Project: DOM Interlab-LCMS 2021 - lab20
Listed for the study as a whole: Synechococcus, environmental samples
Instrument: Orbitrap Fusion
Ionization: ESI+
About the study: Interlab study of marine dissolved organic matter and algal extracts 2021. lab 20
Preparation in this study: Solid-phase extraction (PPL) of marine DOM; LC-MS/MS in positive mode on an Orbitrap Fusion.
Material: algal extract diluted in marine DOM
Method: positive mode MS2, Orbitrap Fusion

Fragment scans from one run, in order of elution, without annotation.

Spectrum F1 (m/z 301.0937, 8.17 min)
145.0998 = 53.21
173.0943 = 45.94
213.1252 = 45.79
223.1305 = 63.82
241.1198 = 75.65
255.1353 = 57.06
255.1716 = 58.68
283.1307 = 61.06
283.1667 = 100.00
301.0909 = 91.35

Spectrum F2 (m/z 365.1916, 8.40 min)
245.1511 = 5.46
255.1355 = 5.28
269.1510 = 5.00
273.1456 = 6.76
287.1615 = 7.79
305.1710 = 5.59
315.1561 = 6.17
333.1665 = 8.24
347.1811 = 6.71
365.1902 = 100.00

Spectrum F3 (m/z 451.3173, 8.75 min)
148.0331 = 2.46
148.0404 = 2.09
268.2609 = 100.00
373.1977 = 2.05
401.1927 = 2.42
451.3168 = 17.15

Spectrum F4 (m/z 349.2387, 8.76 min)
133.0999 = 56.44
217.1929 = 100.00
235.2035 = 99.88
243.1357 = 52.74
257.1509 = 72.01
271.1666 = 74.85
289.1404 = 54.84
289.1774 = 65.72
317.1711 = 78.67
331.1866 = 92.54

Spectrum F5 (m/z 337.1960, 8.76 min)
171.1152 = 3.59
245.1152 = 3.35
245.1518 = 4.02
259.1672 = 4.18
277.1760 = 3.43
287.1612 = 3.77
305.1720 = 7.01
319.1868 = 3.68
319.2234 = 4.93
337.1956 = 100.00

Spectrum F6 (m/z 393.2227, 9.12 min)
148.0328 = 3.13
149.0218 = 2.95
283.1664 = 2.87
301.1769 = 3.86
315.1928 = 2.99
333.2013 = 3.34
343.1868 = 4.72
361.1970 = 5.05
375.2119 = 3.34
393.2217 = 100.00

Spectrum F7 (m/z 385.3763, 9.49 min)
148.0390 = 3.30
275.1983 = 4.81
291.2267 = 14.05
303.1927 = 22.52
321.2054 = 3.44
321.2370 = 34.03
324.3230 = 100.00
335.2185 = 3.56
367.2234 = 3.30
385.3771 = 15.52

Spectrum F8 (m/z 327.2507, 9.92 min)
121.1002 = 7.21
133.1000 = 9.88
147.1155 = 6.57
165.1259 = 11.42
249.2188 = 8.73
263.1617 = 12.67
277.2137 = 55.57
295.2240 = 84.23
309.2393 = 8.83
327.2475 = 100.00

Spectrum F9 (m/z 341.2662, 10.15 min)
121.1001 = 19.47
137.0948 = 22.26
155.1051 = 39.76
179.1413 = 19.69
263.2343 = 52.89
281.2445 = 20.44
291.2291 = 93.06
309.2394 = 38.03
327.2496 = 19.85
341.2627 = 100.00

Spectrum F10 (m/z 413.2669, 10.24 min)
121.1000 = 1.23
148.0373 = 1.39
318.2506 = 1.16
319.2578 = 20.06
331.2234 = 1.63
335.2534 = 1.24
349.2681 = 38.92
363.2499 = 1.22
395.2880 = 1.33
413.2654 = 100.00

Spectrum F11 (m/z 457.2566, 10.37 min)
121.0999 = 1.48
135.1152 = 1.35
148.0270 = 1.34
148.0334 = 2.35
148.0405 = 1.50
148.0468 = 1.46
425.2654 = 1.33
439.2800 = 1.87
439.3512 = 1.47
457.2553 = 100.00

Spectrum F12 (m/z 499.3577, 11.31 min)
159.0635 = 1.71
265.2503 = 0.94
365.2626 = 0.98
381.2964 = 5.24
403.2782 = 2.37
439.2546 = 1.68
463.2992 = 20.80
463.3321 = 0.90
499.3582 = 100.00
